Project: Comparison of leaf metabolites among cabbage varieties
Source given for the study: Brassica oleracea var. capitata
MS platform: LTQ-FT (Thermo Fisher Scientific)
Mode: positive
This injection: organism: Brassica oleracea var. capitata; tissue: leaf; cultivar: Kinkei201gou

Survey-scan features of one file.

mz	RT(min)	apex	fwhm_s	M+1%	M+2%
210.060	7.62	2.5e4	12	-	-
391.284	7.68	1.2e4	26	-	-
230.986	7.68	8.5e3	21	-	-
266.232	7.71	4.0e4	37	-	-
427.016	7.74	1.3e4	13	-	-
230.990	7.81	3.4e4	16	-	-
236.184	7.81	3.3e4	13	-	-
818.912	7.84	1.2e4	29	-	-
249.206	7.87	2.6e4	14	-	-
437.972	7.87	2.4e4	9	-	-
402.087	7.87	2.2e4	7	-	-
381.035	7.87	1.8e4	41	-	-
382.028	7.92	1.4e4	20	-	-
907.429	7.92	1.1e4	13	-	-
423.016	7.92	9.5e3	19	-	-
223.543	7.95	9.5e3	43	-	-
324.207	7.98	1.1e4	24	-	-
552.177	7.98	1.0e4	16	-	-
377.041	8.01	5.3e4	64	-	-
378.026	8.01	3.9e4	146	-	-
230.990	8.01	3.6e4	24	-	-
409.019	8.01	3.5e4	30	-	-
438.980	8.01	2.6e4	27	-	-
308.000	8.01	9.4e3	11	-	-
437.972	8.05	3.4e4	26	-	-
618.036	8.05	8.1e3	27	-	-
402.087	8.08	3.9e4	28	-	-
310.113	8.08	1.5e4	11	-	-
610.295	8.08	9.0e3	32	-	-
906.428	8.11	1.6e4	32	-	-
379.038	8.13	4.2e4	42	-	-
249.206	8.13	2.1e4	29	-	-
423.017	8.13	1.3e4	19	-	-
309.997	8.13	1.1e4	16	-	-
224.185	8.13	1.1e4	17	-	-
195.087	8.13	9.3e3	16	-	-
381.035	8.16	1.8e4	28	-	-
382.029	8.16	1.3e4	16	-	-
619.043	8.16	1.2e4	44	-	-
540.946	8.19	2.4e4	18	-	-
